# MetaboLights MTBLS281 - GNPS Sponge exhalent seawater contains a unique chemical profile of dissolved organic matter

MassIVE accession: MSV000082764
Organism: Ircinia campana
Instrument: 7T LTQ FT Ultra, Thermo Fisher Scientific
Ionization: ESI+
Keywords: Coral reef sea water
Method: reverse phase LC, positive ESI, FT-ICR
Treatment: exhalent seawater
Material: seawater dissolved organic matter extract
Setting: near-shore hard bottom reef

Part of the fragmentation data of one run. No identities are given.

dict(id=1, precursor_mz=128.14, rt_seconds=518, mz_values=[82.936, 85.991, 99.942, 109.943, 111.042, 71.977, 81.948, 84.039, 55.022, 84.999], intensity_values=[100, 71, 55, 51, 23, 21, 15, 10, 7, 5])

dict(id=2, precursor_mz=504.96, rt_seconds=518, mz_values=[486.171, 487.126, 461.177, 460.221, 469.079, 488.093, 443.156, 468.144, 458.188, 495.289, 459.254, 473.045, 445.257, 442.147, 495.834, 433.298, 416.055, 482.155, 462.045], intensity_values=[100, 87, 17, 17, 16, 15, 11, 10, 9, 9, 8, 7, 6, 5, 5, 5, 5, 4, 4])

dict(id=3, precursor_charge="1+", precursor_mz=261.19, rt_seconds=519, mz_values=[157.037, 156.059, 219.118, 218.114, 243.106], intensity_values=[100, 99, 44, 35, 15])

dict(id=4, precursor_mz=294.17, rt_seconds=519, mz_values=[252.104, 276.197, 250.228, 118.895, 275.148, 294.168, 248.106, 117.026, 234.066, 277.150, 160.828, 258.176, 116.048, 134.054, 230.186], intensity_values=[100, 76, 21, 19, 15, 15, 12, 8, 7, 7, 7, 7, 5, 5, 4])

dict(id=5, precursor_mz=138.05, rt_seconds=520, mz_values=[95.942, 109.982, 120.095, 96.968, 120.973, 68.944, 82.106, 111.082, 92.116], intensity_values=[100, 80, 68, 32, 28, 15, 11, 7, 4])

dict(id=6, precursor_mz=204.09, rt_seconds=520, mz_values=[186.025, 125.933, 167.934, 176.080, 138.045, 186.990, 162.151, 143.966], intensity_values=[100, 55, 38, 14, 10, 7, 6, 4])

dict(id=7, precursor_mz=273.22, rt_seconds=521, mz_values=[255.068, 99.983, 227.125, 229.149, 256.092, 214.073, 245.103, 231.118, 228.194, 213.043, 257.959, 138.032, 230.170, 200.182, 136.063, 146.110, 208.937, 241.116, 211.039, 201.062, 215.114, 169.075], intensity_values=[100, 84, 39, 30, 30, 20, 17, 9, 9, 8, 8, 7, 7, 6, 6, 5, 4, 4, 4, 4, 4, 4])

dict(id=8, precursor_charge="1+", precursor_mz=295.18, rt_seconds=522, mz_values=[252.021, 253.130, 277.055, 118.892, 276.128, 250.230, 116.910, 249.066, 251.125, 160.873, 116.010, 208.091, 133.982, 278.087, 234.142, 119.964], intensity_values=[100, 42, 41, 30, 23, 17, 16, 10, 9, 7, 7, 6, 5, 5, 4, 4])

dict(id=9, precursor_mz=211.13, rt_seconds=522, mz_values=[193.001, 168.959, 152.983, 150.998, 183.100, 164.911, 193.997, 174.999, 152.147, 167.058, 109.004, 166.041, 178.935, 140.896, 126.990, 111.052], intensity_values=[100, 28, 26, 20, 14, 13, 13, 12, 11, 9, 9, 7, 6, 5, 4, 4])

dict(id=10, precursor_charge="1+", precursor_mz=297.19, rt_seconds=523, mz_values=[236.088, 237.109, 279.084, 278.250], intensity_values=[100, 46, 17, 5])

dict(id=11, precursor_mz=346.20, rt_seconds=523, mz_values=[328.080, 329.093, 302.172, 300.211, 318.079, 301.133, 286.066, 310.178, 284.238, 311.038, 283.150, 304.241, 303.286, 215.119, 285.177, 282.121, 272.114, 232.192, 265.049, 256.164], intensity_values=[100, 34, 18, 15, 11, 10, 9, 8, 6, 6, 5, 5, 5, 5, 5, 4, 4, 4, 4, 4])

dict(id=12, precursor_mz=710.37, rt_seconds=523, mz_values=[692.195, 693.088, 666.015, 674.284, 701.389, 649.216, 635.249, 648.406, 637.970, 675.027, 694.122, 667.041, 607.269, 687.705, 611.246], intensity_values=[100, 38, 30, 18, 14, 11, 8, 7, 7, 6, 6, 5, 5, 4, 4])

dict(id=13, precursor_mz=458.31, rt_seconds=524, mz_values=[440.195, 311.158, 441.175, 414.329, 422.282, 439.384, 413.214, 424.249, 448.968, 396.277, 283.152, 423.148, 412.194, 415.236, 369.226, 398.210, 196.100, 399.197, 395.128, 312.060, 430.251, 158.004, 405.099, 226.227, 300.239, 351.202], intensity_values=[100, 67, 49, 21, 20, 17, 17, 17, 15, 14, 14, 13, 10, 8, 7, 7, 6, 6, 6, 5, 4, 4, 4, 4, 4, 4])

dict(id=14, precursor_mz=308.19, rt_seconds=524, mz_values=[290.171, 248.128, 291.251, 289.176, 262.166, 276.110, 264.248, 246.177, 280.205, 263.190, 249.035, 272.158, 252.071], intensity_values=[100, 53, 17, 15, 11, 10, 10, 6, 6, 5, 5, 5, 4])

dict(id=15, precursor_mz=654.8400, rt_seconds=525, mz_values=[636.203, 637.188, 610.156, 619.112, 618.250, 593.263, 632.429, 635.666, 611.414, 592.299, 505.193, 609.193, 573.263, 568.168, 622.139], intensity_values=[100, 83, 16, 14, 12, 8, 8, 6, 6, 5, 5, 5, 4, 4, 4])

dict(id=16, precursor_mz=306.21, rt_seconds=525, mz_values=[288.162, 289.183, 260.104, 262.144, 189.158, 246.079, 232.049, 287.166, 278.120, 270.115, 274.165, 206.993, 263.097, 261.083, 248.131, 99.995, 297.256, 247.076], intensity_values=[100, 28, 24, 22, 14, 13, 12, 9, 9, 8, 6, 6, 6, 6, 5, 5, 5, 4])

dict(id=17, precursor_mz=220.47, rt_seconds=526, mz_values=[202.062, 203.018, 192.128, 178.073, 177.099, 174.193, 175.136, 179.082, 193.101, 160.133, 203.970, 162.166, 176.068, 161.094, 122.093, 188.063, 191.211, 159.049, 163.080, 99.970, 151.041, 190.195], intensity_values=[100, 74, 27, 19, 18, 13, 11, 10, 9, 7, 7, 7, 7, 5, 5, 5, 5, 5, 5, 5, 4, 4])

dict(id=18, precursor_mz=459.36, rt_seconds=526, mz_values=[441.148, 442.125, 311.154, 413.070, 424.206, 414.258, 415.181, 312.114, 416.147, 398.125, 396.078, 450.174, 400.239, 423.079, 405.032, 254.087, 397.268, 428.242, 196.088, 425.034, 328.134, 427.390, 283.123], intensity_values=[100, 67, 28, 18, 18, 15, 15, 10, 10, 7, 6, 6, 6, 6, 5, 5, 5, 5, 4, 4, 4, 4, 4])

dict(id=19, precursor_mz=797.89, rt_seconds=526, mz_values=[779.235, 780.178, 683.852, 754.283, 753.100, 788.289, 775.664, 741.802, 744.689, 619.806, 611.267, 736.446, 683.288, 789.009, 762.125, 766.121, 785.015, 767.245, 668.148, 743.245, 612.208, 635.737, 761.059, 781.104, 594.176, 454.396, 700.523, 717.526, 693.540, 737.294, 771.125, 635.159, 519.188, 667.057, 751.327], intensity_values=[100, 47, 23, 20, 16, 16, 13, 13, 11, 10, 10, 9, 8, 8, 8, 7, 7, 7, 7, 6, 6, 5, 5, 5, 5, 5, 5, 5, 5, 5, 5, 4, 4, 4, 4])

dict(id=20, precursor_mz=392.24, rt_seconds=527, mz_values=[334.141, 374.156, 348.171, 375.138, 356.142, 346.238, 332.158], intensity_values=[100, 39, 13, 7, 5, 5, 5])

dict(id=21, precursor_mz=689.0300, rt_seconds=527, mz_values=[671.124, 670.132, 679.725, 644.268, 645.479, 653.209, 626.233, 679.101, 652.327, 627.193, 595.371, 657.414, 672.346, 658.518, 643.341, 615.412, 592.633, 513.505, 397.455, 654.011, 661.633, 610.449, 637.333, 599.179, 259.040, 635.085], intensity_values=[100, 92, 22, 19, 17, 16, 14, 12, 11, 8, 8, 8, 7, 7, 6, 5, 5, 5, 5, 5, 5, 5, 4, 4, 4, 4])

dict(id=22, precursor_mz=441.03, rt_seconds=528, mz_values=[423.093, 422.230, 396.220, 405.030, 397.199, 424.222, 395.115, 379.241, 404.221, 394.163, 387.203, 377.188, 378.170, 409.153, 351.125, 381.091, 380.100, 432.309], intensity_values=[100, 72, 22, 21, 18, 12, 11, 9, 8, 7, 6, 6, 6, 6, 6, 5, 4, 4])

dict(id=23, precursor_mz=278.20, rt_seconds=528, mz_values=[174.107, 260.170, 236.109, 232.133, 261.051, 155.992, 250.152, 218.018, 234.080, 216.162, 176.197, 233.230, 204.099, 242.020], intensity_values=[100, 84, 27, 14, 13, 9, 8, 7, 6, 6, 5, 5, 5, 5])

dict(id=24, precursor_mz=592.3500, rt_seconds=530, mz_values=[574.197, 575.260, 532.277, 304.250, 234.116, 548.325, 557.044, 556.132, 533.237, 374.227, 276.234, 190.217, 549.225, 583.192, 570.129, 560.322, 583.766, 530.186, 531.345, 376.008, 538.241, 305.278, 546.278, 525.945], intensity_values=[100, 50, 30, 22, 16, 16, 13, 12, 11, 10, 9, 8, 8, 8, 7, 6, 6, 6, 5, 5, 5, 5, 4, 4])

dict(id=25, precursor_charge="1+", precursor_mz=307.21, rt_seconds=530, mz_values=[289.114, 189.038, 288.230, 290.069, 190.088, 99.917, 207.163, 261.074, 263.124, 171.043, 248.171, 246.118, 275.092, 271.024, 247.148, 147.009, 245.173, 279.235, 118.937, 171.974, 174.189, 126.047, 262.107, 233.114, 152.135, 260.159, 208.026, 249.251, 243.128, 191.082, 217.252, 272.285], intensity_values=[100, 55, 28, 27, 23, 20, 19, 19, 17, 13, 13, 10, 10, 10, 10, 9, 8, 7, 7, 6, 6, 6, 6, 5, 5, 5, 5, 5, 5, 4, 4, 4])

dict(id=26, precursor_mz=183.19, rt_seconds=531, mz_values=[100.959, 164.964, 141.902, 123.051, 74.055, 137.048, 155.035, 140.920], intensity_values=[100, 88, 35, 15, 9, 8, 7, 6])

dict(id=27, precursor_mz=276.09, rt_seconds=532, mz_values=[258.124, 257.107, 230.155, 216.132, 232.145, 233.203, 234.185, 259.035, 220.116, 174.053, 231.027, 248.127, 247.158], intensity_values=[100, 22, 13, 12, 10, 10, 8, 7, 6, 6, 5, 5, 4])

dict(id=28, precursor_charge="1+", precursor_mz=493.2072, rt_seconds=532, mz_values=[247.082, 229.082, 475.031, 475.948, 474.062, 449.205], intensity_values=[100, 33, 25, 5, 5, 5])

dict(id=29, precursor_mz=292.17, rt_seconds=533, mz_values=[274.139, 247.089, 245.963, 275.056, 248.117, 205.097, 273.080, 264.245, 232.115, 256.033, 206.156, 250.157, 256.966, 249.101], intensity_values=[100, 74, 26, 14, 11, 9, 8, 8, 6, 5, 5, 5, 5, 4])

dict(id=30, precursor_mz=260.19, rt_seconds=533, mz_values=[156.055, 241.986, 218.087, 127.979, 243.079, 200.189, 232.047, 215.096, 201.073, 216.139, 214.157], intensity_values=[100, 40, 37, 20, 13, 8, 7, 6, 6, 6, 4])

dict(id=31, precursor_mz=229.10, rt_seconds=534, mz_values=[211.008, 168.026, 201.061, 186.046, 169.038, 98.937, 187.010, 167.006, 126.997, 192.951, 151.163, 210.094, 211.892, 152.168, 195.060, 141.121, 124.091, 149.915, 184.028, 145.015, 185.053], intensity_values=[100, 54, 37, 21, 21, 18, 14, 12, 11, 10, 9, 9, 9, 7, 7, 7, 6, 6, 5, 4, 4])

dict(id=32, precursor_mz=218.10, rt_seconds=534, mz_values=[218.100, 167.963, 200.026, 190.061, 186.053, 174.207, 201.072, 126.067, 176.076, 138.079, 142.108, 176.946, 172.958, 174.965, 143.064, 156.004, 158.202, 188.110, 145.925, 183.173, 189.157, 135.059, 129.892, 145.038, 216.219, 148.050, 160.195, 171.898, 161.974], intensity_values=[100, 97, 92, 43, 40, 38, 22, 22, 20, 15, 12, 11, 11, 9, 9, 9, 8, 7, 7, 6, 5, 5, 5, 5, 4, 4, 4, 4, 4])

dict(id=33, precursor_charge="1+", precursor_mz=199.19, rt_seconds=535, mz_values=[180.978, 157.921, 170.996, 97.056, 182.000, 153.061, 157.000, 107.014, 84.116, 167.071, 140.157, 121.945, 69.042, 121.092, 129.084, 139.020], intensity_values=[100, 37, 9, 8, 8, 7, 6, 5, 5, 5, 5, 5, 5, 4, 4, 4])

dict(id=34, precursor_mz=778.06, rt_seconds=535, mz_values=[760.185, 759.164, 733.291, 761.231, 715.132, 734.056, 768.517, 778.059, 742.137, 723.000, 716.173, 769.317, 725.046, 697.543, 702.052, 701.291, 741.324, 612.209, 574.185, 591.415, 724.223, 746.645, 717.528, 698.354, 461.049, 310.243, 562.990, 569.625, 383.983, 574.816, 553.401], intensity_values=[100, 86, 24, 23, 20, 18, 15, 13, 11, 10, 9, 8, 8, 7, 7, 7, 7, 7, 6, 6, 6, 6, 6, 5, 5, 5, 5, 5, 5, 4, 4])

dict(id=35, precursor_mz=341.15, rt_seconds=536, mz_values=[295.990, 323.040, 100.029, 322.115, 324.045, 295.107, 297.109, 166.059, 305.000, 279.131], intensity_values=[100, 61, 34, 24, 14, 10, 9, 7, 6, 5])

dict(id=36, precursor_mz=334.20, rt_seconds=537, mz_values=[316.122, 240.162, 317.080, 290.208, 288.187, 289.071, 298.045, 221.145, 324.804, 302.072, 272.215], intensity_values=[100, 16, 14, 13, 13, 8, 7, 6, 6, 5, 5])

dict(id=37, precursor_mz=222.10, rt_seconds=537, mz_values=[204.067, 147.990, 129.935, 115.972, 87.951, 203.114, 179.963, 194.163, 97.933, 162.021, 176.193, 144.096, 101.993, 178.140, 175.200, 193.143, 162.985, 164.111], intensity_values=[100, 63, 27, 19, 18, 14, 8, 7, 7, 6, 5, 5, 5, 5, 5, 4, 4, 4])

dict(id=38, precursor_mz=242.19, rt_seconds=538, mz_values=[224.071, 182.070, 225.022, 210.078, 172.161], intensity_values=[100, 14, 10, 7, 6])

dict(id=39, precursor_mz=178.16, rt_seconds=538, mz_values=[104.955, 161.138, 160.034, 149.984, 119.052, 149.082, 87.973, 131.957, 135.981], intensity_values=[100, 51, 29, 17, 15, 10, 9, 6, 6])

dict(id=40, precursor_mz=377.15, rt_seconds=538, mz_values=[243.108, 359.150, 358.162, 360.117, 332.169, 333.148, 341.056, 331.074, 330.240, 317.056, 334.219, 340.230, 345.109, 315.045, 314.190, 368.261], intensity_values=[100, 88, 41, 26, 16, 14, 10, 9, 6, 5, 5, 5, 5, 5, 5, 4])
